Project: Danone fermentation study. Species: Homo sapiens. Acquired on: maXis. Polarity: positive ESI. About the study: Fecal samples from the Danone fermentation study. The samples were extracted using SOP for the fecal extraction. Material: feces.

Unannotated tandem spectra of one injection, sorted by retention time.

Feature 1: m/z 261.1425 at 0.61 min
strong (>30%): 132.0999 197.1275 242.1515 243.1340
medium (5-30%): 84.0417 84.0822 86.0587 86.0937 101.0693 102.0533 116.0670 143.1178 198.1336 214.1053 225.1189 244.1392 259.1669
weak (<5%): 133.1088 147.0515 171.1099 196.0974 203.1333

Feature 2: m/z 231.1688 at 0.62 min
strong (>30%): 86.0943 231.1700
medium (5-30%): 84.0787 87.0978 118.0846 132.1013 184.1333 185.1280 186.1472 187.1420 215.1339
weak (<5%): 84.0442 101.0603 166.1210 172.1180 184.0967 185.1642 186.1091 187.0861 195.0667 204.0822 213.1522

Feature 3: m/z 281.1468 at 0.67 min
strong (>30%): 136.0744 281.1483
medium (5-30%): 84.0838 112.0417 118.0863 119.0471 137.0773 148.0829 165.0572 167.0612 175.1130 176.1044 190.0909 196.9901 203.0866 214.0214 216.0614 235.0342 245.0901 263.1391 264.1297 265.1198

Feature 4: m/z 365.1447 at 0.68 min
strong (>30%): 86.0964 101.0438 116.0710 120.0791 133.0654 164.1058 188.0650 191.1029 197.0695 199.0997 201.1231 231.1653 235.0752 237.1104 237.1378 258.1424 278.1187 299.0221 311.1694 345.1501 345.2019 354.6584

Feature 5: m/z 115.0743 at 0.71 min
strong (>30%): 97.0636 115.0737
medium (5-30%): 90.9450 98.0653
weak (<5%): 97.0293 98.0520

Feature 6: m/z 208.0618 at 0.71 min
strong (>30%): 162.0545
medium (5-30%): 144.0428 146.0589 163.0579 190.0483 208.0589
weak (<5%): 107.0484 115.0763 125.1050 129.0981 133.0527 138.1657 143.0533 145.0457 148.0386 161.0582 163.1252 180.0342 180.0779 187.0806 191.0403 192.0973

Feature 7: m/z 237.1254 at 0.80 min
strong (>30%): 120.0812 166.0859 192.0997 218.0933
medium (5-30%): 121.0635 121.0833 123.0110 125.0980 132.0767 138.0532 163.0769 164.0653 176.1401 177.0056 178.0882 179.1177 193.1432 201.1188 207.0990 214.1234 221.1274 234.0609

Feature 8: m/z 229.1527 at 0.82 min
strong (>30%): 86.0947 116.0688 229.1541
medium (5-30%): 149.0580 182.0924 184.1318 185.1623 211.1023
weak (<5%): 87.1013 120.0613 125.1206 129.1049 132.1019 147.1133 166.1208 168.0625 169.0854 176.0482 193.0545 205.0157 211.0812 212.0948

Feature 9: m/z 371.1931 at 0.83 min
strong (>30%): 371.1914
medium (5-30%): 84.0453 116.0659 130.0863 149.0938 162.1266 166.0496 183.1038 197.0679 198.1292 229.0831 236.0906 254.1498 269.0761 271.1137 272.0884 283.1818 351.1420 354.0788 369.1273 369.1707 369.2156

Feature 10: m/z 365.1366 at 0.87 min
strong (>30%): 365.1341
medium (5-30%): 120.0804 144.0812 200.1243 223.1533 309.1839 310.1833
weak (<5%): 143.0861 170.9874 173.1295 185.0574 201.0823 201.9633 207.1144 220.0998 246.1409 269.1458 274.1463 343.0520 349.7258 363.2009 363.2176

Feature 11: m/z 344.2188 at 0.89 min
strong (>30%): 163.0746 183.0999
medium (5-30%): 86.0956 105.0306 116.0715 150.0924 164.0805 219.0620 260.1169 342.2078 344.2186
weak (<5%): 84.0736 118.0857 120.0751 147.1131 152.0644 181.0876 215.1362 217.0925 296.0360 321.6686 342.1629

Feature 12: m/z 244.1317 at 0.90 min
strong (>30%): 86.0941 119.0480 213.0872 214.0989 244.1294
medium (5-30%): 84.0787 95.0607 105.0298 144.0672 152.0688 152.1073 166.0934 180.0770 183.0397 191.0637 195.0855 197.1210 198.1103 199.0630 220.1280 226.0986 227.1416

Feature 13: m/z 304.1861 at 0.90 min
strong (>30%): 159.1109 173.0901 187.1079 213.1573
medium (5-30%): 86.0928 88.0430 116.0721 145.0935 160.1140 183.0308 185.1606 189.0674 189.1193 197.1219 259.1562 271.2834 286.1498 302.1311 302.1549 302.1784 302.2305 304.1868

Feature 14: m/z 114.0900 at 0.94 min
strong (>30%): 114.0904
weak (<5%): 85.0648 90.9460 96.0434 97.0501 108.9569

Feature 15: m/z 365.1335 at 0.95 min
strong (>30%): 365.1342
medium (5-30%): 94.0315 116.0760 123.0840 126.0914 127.0853 150.0925 164.1071 182.1188 185.0675 188.0702 200.1259 205.0970 207.0693 251.1448 309.1787 327.1928 345.1417 345.1970 346.2087 363.1885 363.2213

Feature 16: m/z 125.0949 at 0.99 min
strong (>30%): 125.0952
medium (5-30%): 81.0660 83.0466 83.0873 84.9631 91.0517 97.0633 102.9666 107.0826 113.0015 122.0442

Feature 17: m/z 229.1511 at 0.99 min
strong (>30%): 86.0952 116.0695 149.0585 229.1534
medium (5-30%): 86.0649 87.0988 117.0728 150.0615 164.0752 185.1643 200.7888 211.0761 211.0951 213.0958
weak (<5%): 97.9907 105.0314 117.0373 118.0842 168.0682 170.1020 179.0502 216.0305

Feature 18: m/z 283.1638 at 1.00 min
strong (>30%): 283.1649
medium (5-30%): 83.0586 84.0821 111.0500 120.0813 128.9927 136.0790 139.0856 156.1009 158.0968 165.0698 167.0603 183.1180 193.0804 196.0647 234.0885 237.0990 238.1514 261.1446 262.1497 266.0847 266.1464

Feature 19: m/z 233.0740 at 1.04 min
strong (>30%): 84.0840 90.0903 105.0336 122.0846 125.0031 145.1010 160.9916 173.0820 176.9608 188.0086 188.0537 193.1319 197.0742 210.1207 210.9144 211.1263 214.0745 214.1109 216.0670 218.0885 220.0910 224.0968

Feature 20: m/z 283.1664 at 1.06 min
strong (>30%): 283.1633
medium (5-30%): 143.1179 183.1113
weak (<5%): 83.0504 118.0843 119.0391 142.1039 152.0625 157.0236 159.0991 177.1065 184.0616 202.0809 215.1364 221.0684 233.9821 236.0714 243.2183 248.0798 253.0957 257.0021 267.0085

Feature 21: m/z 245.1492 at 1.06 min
strong (>30%): 86.0947 245.1494
medium (5-30%): 101.0553 109.0697 113.0965 114.0652 126.0940 140.9987 144.0886 152.1037 154.0898 155.0628 169.0544 175.0802 182.1575 187.1043 198.1103 199.0344 206.0247 226.1053 235.0847 235.1467

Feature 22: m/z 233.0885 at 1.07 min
strong (>30%): 85.0478 86.0928 87.0407 99.0870 104.0496 130.0559 130.9981 132.0991 139.1485 142.0311 142.0842 154.1203 160.9889 181.0263 186.1110 188.0660 193.1265 197.0098 204.8722 215.1074 217.1012 226.1632

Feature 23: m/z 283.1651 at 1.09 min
strong (>30%): 283.1643
medium (5-30%): 183.1137 184.1211 216.0635 245.1572
weak (<5%): 84.0647 127.0428 138.0950 147.0598 147.1087 154.0889 167.1148 171.0677 179.1152 180.0540 182.9353 183.1501 204.0626 208.0566 219.0612 264.1113 269.1446

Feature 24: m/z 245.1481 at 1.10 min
strong (>30%): 86.0948 245.1467
medium (5-30%): 86.0515 88.0423 114.0547 128.0665 129.0677 129.0995 132.0629 133.0992 174.0200 176.1094 193.1011 197.0889 198.0350 198.1127 201.0998 221.0235 221.1287 224.0239 227.1131 238.1247

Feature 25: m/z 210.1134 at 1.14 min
strong (>30%): 149.0599
medium (5-30%): 85.0359 89.0576 96.0795 101.1077 105.0309 117.0879 119.0667 122.0255 123.0456 133.0248 136.0762 166.0574 176.1060 179.0478 179.0884 191.9793 192.1066 193.0534 193.1302 195.1251 210.1120

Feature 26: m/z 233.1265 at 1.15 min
strong (>30%): 86.0886 102.0528 105.0332 118.0677 118.0883 132.1021 144.0589 144.0829 145.0841 146.0607 151.0762 158.0604 196.0975 211.1245 214.0987 233.1247
medium (5-30%): 99.0419 124.9502 192.9729 198.0625 201.0944 227.1417

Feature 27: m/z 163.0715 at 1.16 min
strong (>30%): 105.0328 163.0746
medium (5-30%): 109.0972 118.0805 134.0495 145.0831
weak (<5%): 106.0357 115.9534 117.0523 121.0651 123.0435 127.0030 134.0884 137.0133 139.0481 139.9805 144.0334

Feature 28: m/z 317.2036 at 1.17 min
strong (>30%): 149.0583
medium (5-30%): 105.0326 150.0618 172.1290 315.2025
weak (<5%): 84.0805 105.0714 120.0795 148.0410 149.1470 151.0622 157.0970 159.0100 166.1035 170.1149 186.0733 201.1189 216.1197 219.1374 252.0639 287.1108 315.1628

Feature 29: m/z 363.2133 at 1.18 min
strong (>30%): 163.0718 164.0749 309.1829
medium (5-30%): 105.0322 140.0688 164.1242 165.0046 165.0250 166.1159 168.0981 182.1181 200.1242 217.1353 217.8012 241.1577 281.1823 310.1851 327.1879 343.1841 344.1354 345.2026 363.2103

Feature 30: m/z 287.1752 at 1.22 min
strong (>30%): 159.1138 287.1746
medium (5-30%): 79.0519 86.0934 100.0652 101.0583 105.0359 128.0822 129.0582 138.0902 144.1012 150.0990 171.0849 176.1062 177.0688 212.1108 222.1033 229.1297 229.1519 241.1583 265.0888 285.0785
